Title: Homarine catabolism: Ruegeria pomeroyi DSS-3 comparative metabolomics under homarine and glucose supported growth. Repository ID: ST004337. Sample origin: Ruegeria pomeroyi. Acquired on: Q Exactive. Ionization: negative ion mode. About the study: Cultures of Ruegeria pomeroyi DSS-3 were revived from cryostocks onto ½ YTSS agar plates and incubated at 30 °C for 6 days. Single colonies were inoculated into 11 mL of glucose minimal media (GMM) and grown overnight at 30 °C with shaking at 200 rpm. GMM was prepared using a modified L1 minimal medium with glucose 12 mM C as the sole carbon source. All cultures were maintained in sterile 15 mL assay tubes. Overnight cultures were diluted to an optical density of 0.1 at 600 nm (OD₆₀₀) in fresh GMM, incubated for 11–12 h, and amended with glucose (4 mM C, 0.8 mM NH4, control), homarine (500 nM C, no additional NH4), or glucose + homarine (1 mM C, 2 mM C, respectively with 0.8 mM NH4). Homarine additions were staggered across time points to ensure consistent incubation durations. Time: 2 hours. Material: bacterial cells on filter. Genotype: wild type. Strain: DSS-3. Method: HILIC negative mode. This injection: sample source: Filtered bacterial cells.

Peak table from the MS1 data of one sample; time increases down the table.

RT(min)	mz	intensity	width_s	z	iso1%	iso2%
5.53	118.0036	3.7e4	9	-	-	-
5.55	61.0168	1.3e5	9	-	-	-
5.55	61.0046	3.9e4	12	-	-	-
5.56	164.0709	3.0e5	37	-	-	-
5.56	148.1122	4.2e4	6	-	-	-
5.56	206.1625	4.2e4	15	-	-	-
5.56	87.0188	3.8e4	43	-	-	-
5.56	236.1245	3.3e4	12	-	-	-
5.58	100.9844	1.0e5	139	-	-	-
5.58	172.1211	4.6e4	25	-	-	-
5.59	108.0191	7.8e4	8	-	-	-
5.59	79.9561	4.3e4	27	-	-	-
5.61	61.0006	2.3e5	35	-	-	-
5.61	336.8987	4.7e4	74	-	-	-
5.61	61.0259	4.2e4	77	-	-	-
5.61	339.1999	3.5e4	12	-	-	-
5.62	213.0735	1.5e5	16	-	-	-
5.62	134.0713	6.8e4	12	-	-	-
5.62	112.0141	4.9e4	39	-	-	-
5.62	165.0775	4.9e4	6	-	-	-
5.62	164.0457	4.4e4	26	-	-	-
5.62	152.0456	4.2e4	6	-	-	-
5.62	184.0619	3.8e4	22	-	-	-
5.62	98.0347	3.6e4	7	-	-	-
5.64	100.9449	1.7e5	163	-	-	-
5.64	71.0126	3.4e4	7	-	-	-
5.67	116.9274	3.1e5	42	-	-	-
5.67	226.8714	4.4e4	12	-	-	-
5.67	88.9868	4.1e4	33	-	-	-
5.67	157.0114	3.5e4	18	-	-	-
5.69	160.0508	4.8e4	40	-	-	-
5.69	61.0039	4.3e4	16	-	-	-
5.69	94.0287	3.8e4	6	-	-	-
5.70	214.0811	1.2e5	15	-	-	-
5.70	76.9868	9.0e4	12	-	-	-
5.70	84.0272	4.1e4	14	-	-	-
5.72	156.9957	6.3e4	24	-	-	-
5.73	61.9981	9.4e4	92	-	-	-
5.77	66.0085	2.6e5	4	-	-	-
5.77	136.0506	2.4e5	6	-	-	-
5.77	148.0507	2.3e5	4	-	-	-
5.77	124.0506	2.1e5	5	-	-	-
5.77	163.0617	2.1e5	17	-	-	-
5.77	133.0509	1.9e5	17	-	-	-
5.77	135.0665	1.3e5	12	-	-	-
5.77	108.0191	1.2e5	5	-	-	-
5.77	161.0458	7.5e4	3	-	-	-
5.77	113.0345	6.4e4	36	-	-	-
5.77	119.0239	4.2e4	12	-	-	-
5.77	115.0502	3.5e4	20	-	-	-
5.81	123.0189	4.2e4	12	-	-	-
5.83	248.0800	3.7e4	24	-	-	-
5.84	126.0298	4.0e4	9	-	-	-
5.88	118.0399	1.5e5	17	-	-	-
5.88	116.0243	5.1e4	36	-	-	-
5.88	210.0783	5.0e4	9	-	-	-
5.88	71.0126	4.6e4	34	-	-	-
5.88	174.0776	4.4e4	14	-	-	-
5.88	200.0937	4.1e4	13	-	-	-
5.88	134.9720	3.8e4	9	-	-	-
5.88	133.0397	3.7e4	8	-	-	-
5.88	171.1018	3.6e4	24	-	-	-
5.88	185.0824	3.4e4	12	-	-	-
5.89	189.0774	6.2e4	19	-	-	-
5.89	115.0025	4.3e4	26	-	-	-
5.91	226.8685	3.9e4	22	-	-	-
5.94	78.9177	4.9e4	47	-	-	-
5.94	268.9462	3.4e4	9	-	-	-
5.95	61.0167	1.2e5	6	-	-	-
5.95	95.0239	1.1e5	11	-	-	-
5.95	93.0082	8.2e4	15	-	-	-
5.95	90.0085	7.9e4	12	-	-	-
5.95	146.0350	5.3e4	23	-	-	-
5.95	152.0456	4.0e4	21	-	-	-
5.97	265.1575	3.4e4	20	-	-	-
5.97	241.2170	3.3e4	24	-	-	-
5.98	61.0271	3.9e4	21	-	-	-
6.00	84.0191	5.8e4	19	-	-	-
6.00	258.9211	5.1e4	66	-	-	-
6.00	171.1018	4.0e4	9	-	-	-
6.00	126.0298	3.5e4	16	-	-	-
6.00	110.0236	3.4e4	23	-	-	-
6.02	95.0682	5.1e4	26	-	-	-
6.02	72.0079	4.6e4	14	-	-	-
6.02	337.3308	4.1e4	8	-	-	-
6.05	61.0172	6.2e4	8	-	-	-
6.06	214.0810	1.1e5	16	-	-	-
6.08	135.9700	3.6e4	28	-	-	-
6.09	200.0936	3.8e4	11	-	-	-
6.11	135.0554	3.5e4	5	-	-	-
6.12	123.0665	4.2e4	17	-	-	-
6.12	107.0370	4.0e4	17	-	-	-
6.12	160.0615	3.7e4	7	-	-	-
6.14	296.1000	6.1e4	30	-	-	-
6.17	61.0168	9.1e4	10	-	-	-
6.19	111.0188	2.6e5	26	-	-	-
6.22	116.9274	2.9e5	53	-	-	-
6.22	258.9212	4.0e4	18	-	-	-
6.22	115.0025	3.5e4	26	-	-	-
6.23	61.0266	3.6e4	4	-	-	-
6.25	108.0192	9.9e4	6	-	-	-
6.25	161.0824	4.8e4	34	-	-	-
6.25	110.0429	4.4e4	14	-	-	-
6.25	165.0773	3.5e4	8	-	-	-
6.25	174.0776	3.5e4	7	-	-	-
6.27	78.9177	4.4e4	23	-	-	-
6.28	306.0580	9.2e4	26	-	-	-
6.30	243.0621	1.2e5	26	-	-	-
6.30	134.9720	4.0e4	12	-	-	-
6.31	214.0796	1.2e5	66	-	-	-
6.31	80.0106	6.5e4	79	-	-	-
6.31	206.1625	3.9e4	25	-	-	-
6.33	95.0239	1.4e5	13	-	-	-
6.33	66.0085	1.4e5	6	-	-	-
6.33	76.9868	9.7e4	15	-	-	-
6.33	69.0082	9.4e4	19	-	-	-
6.33	88.9868	5.0e4	7	-	-	-
6.33	474.2863	4.1e4	40	-	-	-
6.33	133.0591	3.6e4	18	-	-	-
6.34	111.0552	1.2e5	5	-	-	-
6.34	61.0044	4.0e4	12	-	-	-
6.34	279.0388	3.3e4	19	-	-	-
6.37	91.0208	8.8e4	39	-	-	-
6.37	156.9956	5.7e4	81	-	-	-
6.39	312.8988	3.6e4	7	-	-	-
6.41	61.0007	2.2e5	58	-	-	-
6.42	123.9010	6.1e4	45	-	-	-
6.44	118.0036	4.0e4	8	-	-	-
6.46	171.0668	1.8e5	6	-	-	-
6.46	202.0728	7.1e4	4	-	-	-
6.46	89.0133	6.1e4	18	-	-	-
6.46	119.0603	5.4e4	37	-	-	-
6.46	61.0140	5.0e4	18	-	-	-
6.46	103.0389	3.6e4	5	-	-	-
6.47	96.9686	3.5e4	19	-	-	-
6.49	61.0007	2.0e5	39	-	-	-
6.50	226.8653	5.0e4	28	-	-	-
6.52	134.9721	5.8e4	39	-	-	-
6.54	141.0005	7.8e4	67	-	-	-
6.54	129.0295	4.1e4	9	-	-	-
6.55	61.0164	1.2e5	6	-	-	-
6.55	126.9039	3.4e4	16	-	-	-
6.59	157.0511	3.6e5	4	-	-	-
6.59	108.0555	3.5e5	4	-	-	-
6.59	125.0346	3.4e5	4	-	-	-
6.59	160.0619	3.4e5	7	-	-	-
6.59	138.0663	3.3e5	4	-	-	-
6.59	98.0236	3.2e5	4	-	-	-
6.59	130.0400	3.1e5	4	-	-	-
6.59	97.0395	3.1e5	6	-	-	-
6.59	82.0286	3.0e5	12	-	-	-
6.59	162.0665	3.0e5	5	-	-	-
6.59	161.0459	2.8e5	6	-	-	-
6.59	152.0456	2.7e5	4	-	-	-
6.59	121.0396	2.7e5	4	-	-	-
6.59	65.9973	2.7e5	5	-	-	-
6.59	186.0779	2.6e5	4	-	-	-
6.59	111.0552	2.5e5	4	-	-	-
6.59	189.0774	2.3e5	6	-	-	-
6.59	84.0191	2.3e5	6	-	-	-
6.59	164.0457	2.1e5	5	-	-	-
6.59	137.0346	2.0e5	4	-	-	-
6.59	99.0188	2.0e5	4	-	-	-
6.59	134.0713	2.0e5	3	-	-	-
6.59	67.0289	2.0e5	8	-	-	-
6.59	113.0345	1.9e5	4	-	-	-
6.59	96.0079	1.9e5	4	-	-	-
6.59	98.0348	1.9e5	6	-	-	-
6.59	162.0777	1.9e5	9	-	-	-
6.59	119.0240	1.9e5	9	-	-	-
6.59	90.0085	1.9e5	7	-	-	-
6.59	146.0714	1.8e5	6	-	-	-
6.59	69.0082	1.8e5	4	-	-	-
6.59	173.0461	1.7e5	5	-	-	-
6.59	187.0620	1.7e5	6	-	-	-
6.59	127.0502	1.7e5	5	-	-	-
6.59	96.0555	1.7e5	5	-	-	-
6.59	173.0825	1.6e5	5	-	-	-
6.59	114.0185	1.6e5	4	-	-	-
6.59	165.0774	1.5e5	6	-	-	-
6.59	146.0350	1.5e5	8	-	-	-
6.59	93.0082	1.5e5	5	-	-	-
6.59	144.0558	1.4e5	5	-	-	-
6.59	135.0302	1.4e5	26	-	-	-
6.59	87.0075	1.4e5	4	-	-	-
6.59	198.0780	1.3e5	5	-	-	-
6.59	135.0554	1.3e5	6	-	-	-
6.59	123.0189	1.3e5	6	-	-	-
6.59	161.0825	1.2e5	5	-	-	-
6.59	188.0928	1.2e5	5	-	-	-
6.59	100.0392	8.4e4	10	-	-	-
6.59	116.0243	7.9e4	23	-	-	-
6.59	248.0798	5.5e4	13	-	-	-
6.59	129.0597	5.3e4	32	-	-	-
6.59	87.0188	4.7e4	17	-	-	-
6.59	85.0395	4.4e4	6	-	-	-
6.60	370.8687	4.0e4	48	-	-	-
6.64	272.8833	6.3e4	11	-	-	-
6.64	76.0109	4.0e4	23	-	-	-
6.64	286.9120	3.8e4	40	-	-	-
